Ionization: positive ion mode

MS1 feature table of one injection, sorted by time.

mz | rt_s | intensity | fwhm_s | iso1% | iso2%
224.012 | 697 | 4.0e5 | 44 | - | -
271.964 | 697 | 3.7e5 | 63 | - | -
225.996 | 697 | 3.5e5 | 32 | - | -
273.163 | 697 | 3.1e5 | 28 | - | -
207.985 | 700 | 9.4e5 | 41 | - | -
303.884 | 700 | 9.3e5 | 50 | - | -
304.892 | 700 | 7.6e5 | 63 | - | -
331.885 | 700 | 6.3e5 | 69 | - | -
223.988 | 700 | 6.0e5 | 76 | - | -
184.961 | 700 | 4.5e5 | 41 | - | -
268.212 | 700 | 3.5e5 | 41 | - | -
136.584 | 700 | 3.5e5 | 35 | - | -
232.980 | 700 | 3.2e5 | 104 | - | -
239.089 | 700 | 3.1e5 | 25 | - | -
316.016 | 700 | 2.8e5 | 35 | - | -
249.970 | 700 | 2.8e5 | 32 | - | -
304.097 | 700 | 2.6e5 | 25 | - | -
296.905 | 700 | 2.3e5 | 60 | - | -
285.962 | 700 | 2.2e5 | 32 | - | -
278.965 | 700 | 2.0e5 | 47 | - | -
125.593 | 700 | 1.7e5 | 19 | - | -
288.070 | 703 | 5.5e5 | 13 | - | -
286.921 | 703 | 3.8e5 | 41 | - | -
209.981 | 703 | 3.4e5 | 63 | - | -
183.988 | 703 | 2.6e5 | 54 | - | -
337.700 | 703 | 2.0e5 | 13 | - | -
176.013 | 703 | 1.5e5 | 19 | - | -
279.909 | 703 | 1.4e5 | 32 | - | -
304.932 | 706 | 7.7e5 | 54 | - | -
304.014 | 706 | 5.0e5 | 79 | - | -
249.970 | 706 | 2.4e5 | 22 | - | -
465.184 | 706 | 1.9e5 | 25 | - | -
266.244 | 709 | 8.1e5 | 32 | - | -
186.981 | 709 | 5.5e5 | 54 | - | -
195.993 | 709 | 4.9e5 | 38 | - | -
325.937 | 709 | 2.9e5 | 41 | - | -
258.886 | 709 | 2.5e5 | 44 | - | -
145.439 | 713 | 1.2e6 | 38 | - | -
204.967 | 713 | 7.5e5 | 47 | - | -
154.990 | 713 | 6.2e5 | 44 | - | -
306.892 | 713 | 3.2e5 | 66 | - | -
283.910 | 713 | 2.4e5 | 28 | - | -
180.990 | 713 | 2.4e5 | 47 | - | -
201.983 | 713 | 2.3e5 | 25 | - | -
181.014 | 713 | 1.6e5 | 41 | - | -
139.988 | 713 | 1.5e5 | 32 | - | -
300.145 | 716 | 1.1e6 | 41 | - | -
145.439 | 716 | 7.7e5 | 28 | - | -
264.933 | 716 | 7.7e5 | 19 | - | -
438.218 | 716 | 6.8e5 | 85 | - | -
309.937 | 716 | 6.2e5 | 38 | - | -
257.968 | 716 | 5.8e5 | 47 | - | -
286.881 | 716 | 5.2e5 | 35 | - | -
230.982 | 716 | 3.4e5 | 50 | - | -
255.232 | 716 | 3.1e5 | 69 | - | -
252.087 | 716 | 2.7e5 | 13 | - | -
200.996 | 716 | 2.6e5 | 54 | - | -
241.216 | 716 | 2.5e5 | 57 | - | -
209.661 | 716 | 1.7e5 | 44 | - | -
381.552 | 719 | 7.1e5 | 19 | - | -
217.003 | 719 | 6.4e5 | 47 | - | -
295.211 | 722 | 9.7e5 | 28 | 19 | -
312.238 | 722 | 5.7e5 | 25 | - | -
304.892 | 722 | 4.6e5 | 35 | - | -
232.967 | 722 | 3.7e5 | 47 | - | -
154.990 | 722 | 3.5e5 | 113 | - | -
196.017 | 722 | 3.5e5 | 13 | - | -
237.942 | 722 | 2.4e5 | 19 | - | -
448.350 | 725 | 6.1e5 | 85 | - | -
259.016 | 725 | 5.6e5 | 54 | - | -
237.938 | 725 | 4.4e5 | 35 | - | -
187.960 | 725 | 4.1e5 | 25 | - | -
191.978 | 725 | 3.3e5 | 16 | - | -
381.102 | 725 | 2.6e5 | 66 | - | -
392.288 | 725 | 2.2e5 | 44 | - | -
309.131 | 725 | 2.2e5 | 60 | - | -
228.986 | 728 | 7.6e5 | 28 | 25 | -
264.934 | 728 | 6.6e5 | 25 | - | -
468.246 | 728 | 5.4e5 | 13 | - | -
419.087 | 728 | 5.0e5 | 32 | - | -
158.961 | 728 | 5.0e5 | 22 | - | -
158.003 | 728 | 4.3e5 | 19 | - | -
226.012 | 728 | 4.2e5 | 32 | - | -
245.993 | 728 | 3.7e5 | 47 | - | -
184.961 | 728 | 3.6e5 | 32 | - | -
502.080 | 728 | 3.3e5 | 19 | - | -
172.977 | 728 | 3.2e5 | 22 | - | -
284.911 | 728 | 3.0e5 | 35 | - | -
185.115 | 728 | 2.9e5 | 22 | - | -
234.947 | 728 | 2.1e5 | 38 | - | -
494.702 | 728 | 2.0e5 | 13 | - | -
171.993 | 728 | 2.0e5 | 35 | - | -
260.992 | 728 | 1.8e5 | 28 | - | -
303.884 | 732 | 6.9e5 | 32 | - | -
145.439 | 732 | 5.7e5 | 32 | - | -
344.093 | 732 | 5.3e5 | 19 | - | -
201.983 | 732 | 3.2e5 | 13 | - | -
279.159 | 732 | 3.2e5 | 47 | - | -
261.017 | 732 | 3.1e5 | 50 | - | -
197.993 | 732 | 2.7e5 | 54 | - | -
